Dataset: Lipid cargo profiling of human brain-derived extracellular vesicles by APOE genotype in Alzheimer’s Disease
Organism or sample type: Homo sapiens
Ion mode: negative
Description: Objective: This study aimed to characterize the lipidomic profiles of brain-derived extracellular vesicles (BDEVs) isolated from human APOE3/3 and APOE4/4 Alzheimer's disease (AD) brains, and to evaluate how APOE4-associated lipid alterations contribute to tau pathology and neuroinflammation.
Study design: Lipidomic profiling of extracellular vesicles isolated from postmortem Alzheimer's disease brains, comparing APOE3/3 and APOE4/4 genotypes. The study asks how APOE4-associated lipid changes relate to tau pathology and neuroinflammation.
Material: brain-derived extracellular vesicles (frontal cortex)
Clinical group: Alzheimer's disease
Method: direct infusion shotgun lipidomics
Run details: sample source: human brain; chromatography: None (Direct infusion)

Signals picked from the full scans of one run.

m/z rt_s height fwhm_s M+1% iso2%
833.553 28 7.1e4 11 - -
571.498 28 6.5e4 19 - -
827.521 28 6.5e4 9 - -
726.481 28 6.5e4 4 - -
727.492 28 6.2e4 12 - -
793.560 28 6.1e4 7 - -
782.498 28 5.6e4 13 - -
564.331 28 5.5e4 8 - -
783.537 28 5.1e4 19 - -
644.503 28 5.0e4 4 - -
736.527 28 4.9e4 9 - -
892.534 29 8.1e4 30 - -
965.562 29 7.0e4 20 - -
641.351 29 7.0e4 7 - -
797.517 29 6.4e4 9 - -
787.570 30 5.9e4 6 - -
813.512 30 5.8e4 3 - -
703.521 30 4.8e4 6 - -
820.933 30 5.4e4 4 - -
856.499 31 8.5e4 16 - -
868.952 31 4.8e4 5 - -
759.942 31 4.2e4 4 - -
818.582 33 5.7e4 8 - -
649.903 33 4.7e4 5 - -
703.508 33 4.7e4 8 - -
580.363 34 8.3e4 4 - -
844.539 34 7.7e4 7 80 -
756.519 34 5.3e4 2 - -
586.438 34 4.9e4 7 - -
889.674 35 7.2e4 10 - -
785.516 35 6.6e4 7 - -
875.678 35 6.3e4 6 - -
898.545 35 5.1e4 6 - -
827.493 35 5.0e4 11 - -
863.640 36 7.0e4 3 - -
912.570 36 6.1e4 5 - -
823.628 37 6.6e4 6 - -
886.509 37 6.3e4 8 - -
779.521 38 7.3e4 9 - -
825.933 38 6.5e4 6 - -
628.480 38 6.0e4 5 - -
821.518 38 5.6e4 8 80 -
776.524 38 5.4e4 4 - -
650.404 38 5.4e4 4 - -
648.353 38 5.2e4 5 - -
875.930 38 4.9e4 4 - -
758.494 38 4.8e4 7 - -
742.941 38 8.6e4 5 - -
838.525 38 5.1e4 9 - -
837.584 38 4.7e4 9 - -
627.533 38 4.4e4 5 - -
936.843 38 4.3e4 8 - -
842.934 39 9.3e4 9 - -
709.945 39 9.2e4 4 52 -
576.955 39 7.9e4 9 - -
810.494 39 7.7e4 8 - -
620.944 39 7.3e4 5 - -
916.524 39 7.0e4 7 - -
625.945 39 7.0e4 4 - -
867.521 39 6.6e4 4 - -
902.606 39 6.3e4 3 - -
745.523 39 4.9e4 9 - -
851.528 39 4.5e4 3 - -
872.843 39 4.4e4 2 - -
711.498 39 4.3e4 6 - -
934.945 41 3.1e4 3 - -
794.568 42 5.8e4 3 - -
781.573 42 5.3e4 6 - -
741.473 42 3.4e4 5 - -
925.927 42 3.2e4 6 - -
918.544 43 9.2e4 4 - -
784.513 43 9.1e4 4 - -
899.531 43 9.0e4 5 - -
881.521 43 8.8e4 4 - -
858.660 43 8.6e4 4 - -
844.538 43 8.3e4 4 - -
599.321 43 8.0e4 4 - -
670.592 43 7.7e4 4 - -
886.510 43 7.0e4 4 - -
756.520 43 6.9e4 5 - -
727.475 43 6.7e4 3 - -
714.510 43 6.6e4 6 - -
834.565 43 6.4e4 13 - -
821.518 43 5.6e4 6 - -
702.546 43 5.5e4 4 - -
649.402 43 5.4e4 9 - -
687.546 43 5.4e4 12 - -
813.513 43 5.3e4 8 - -
853.581 43 5.2e4 6 - -
727.530 43 5.1e4 6 - -
874.610 43 5.1e4 4 - -
837.586 43 5.0e4 4 - -
744.955 43 4.8e4 8 - -
564.331 43 4.7e4 8 - -
841.538 43 4.5e4 4 - -
556.305 43 4.5e4 5 - -
875.659 43 4.4e4 3 - -
790.538 44 8.0e4 4 - -
793.560 44 5.4e4 4 - -
726.481 44 4.4e4 5 - -
772.537 44 4.2e4 6 - -
727.493 45 4.7e4 14 - -
703.507 45 3.8e4 18 - -
834.623 48 9.3e4 9 - -
619.417 48 9.1e4 4 - -
814.526 48 8.9e4 4 - -
694.475 48 7.0e4 4 - -
850.524 48 7.0e4 7 - -
757.503 48 6.6e4 9 - -
860.538 48 6.5e4 13 - -
900.625 48 6.2e4 8 - -
759.942 48 5.7e4 4 - -
902.606 48 5.6e4 8 - -
783.537 48 5.6e4 2 - -
855.506 48 5.5e4 10 - -
863.640 48 5.4e4 3 - -
965.561 48 5.1e4 3 - -
854.522 48 4.9e4 4 - -
877.629 48 4.8e4 13 - -
745.523 48 4.6e4 3 - -
560.962 48 4.6e4 3 - -
875.659 48 4.5e4 10 - -
652.480 48 4.5e4 15 - -
649.904 48 4.5e4 5 - -
852.664 48 4.3e4 5 - -
831.524 48 4.2e4 8 - -
820.620 48 4.1e4 9 - -
701.533 48 8.9e4 7 - -
769.519 48 6.6e4 14 - -
763.512 48 5.4e4 12 - -
900.529 48 5.3e4 7 - -
824.475 48 4.5e4 4 - -
744.492 48 4.2e4 6 - -
657.506 48 3.8e4 5 - -
818.582 49 5.0e4 3 - -
782.499 49 4.5e4 6 - -
793.504 49 4.4e4 3 - -
844.949 49 4.0e4 10 - -
687.608 49 3.8e4 19 - -
594.379 50 7.1e4 6 - -
934.944 50 5.6e4 7 - -
748.502 50 4.8e4 5 - -
867.522 50 4.5e4 6 - -
758.493 50 4.4e4 7 - -
844.541 50 4.2e4 4 - -
715.571 50 4.1e4 7 - -
808.528 52 9.3e4 4 - -
784.512 52 8.6e4 9 - -
752.559 52 7.4e4 10 - -
881.521 52 6.4e4 7 - -
828.538 52 5.6e4 4 - -
830.553 52 5.4e4 3 - -
866.521 52 5.4e4 7 - -
918.666 52 5.0e4 7 - -
696.608 52 4.9e4 11 - -
869.556 52 4.6e4 11 - -
833.554 52 4.5e4 7 - -
571.498 52 4.4e4 9 - -
584.952 52 4.4e4 5 - -
813.512 52 3.9e4 4 - -
710.623 52 3.8e4 5 - -
846.505 52 3.8e4 6 - -
661.547 52 3.5e4 21 - -
940.831 52 2.7e4 11 - -
876.878 53 3.1e4 8 - -
774.965 53 3.4e4 8 - -
560.962 53 3.3e4 9 - -
971.945 53 2.9e4 4 - -
815.528 53 2.6e4 4 - -
790.940 54 3.4e4 7 - -
693.446 54 2.4e4 4 - -
894.945 55 3.7e4 10 - -
614.529 55 2.8e4 8 - -
809.938 55 2.5e4 6 - -
741.472 55 2.4e4 7 - -
852.663 57 3.1e4 6 - -
900.528 57 3.0e4 7 - -
793.559 57 2.8e4 5 - -
802.960 57 2.5e4 3 - -
610.958 58 3.5e4 8 - -
838.525 58 2.7e4 5 - -
954.844 58 2.3e4 3 - -
772.536 58 2.2e4 6 - -
774.965 60 2.1e4 3 - -
818.582 60 2.5e4 8 - -
752.560 62 4.5e4 6 - -
827.522 62 3.0e4 6 - -
560.455 62 2.6e4 5 - -
892.534 62 2.4e4 5 - -
715.571 62 2.4e4 4 - -
900.624 62 2.2e4 7 - -
758.492 63 2.6e4 6 - -
975.923 63 2.9e4 5 - -
726.481 64 3.5e4 3 - -
910.466 64 3.3e4 3 - -
875.659 64 3.0e4 4 - -
859.524 64 2.7e4 8 - -
736.526 64 2.5e4 4 - -
614.529 64 2.5e4 6 - -
790.538 64 8.3e4 24 - -
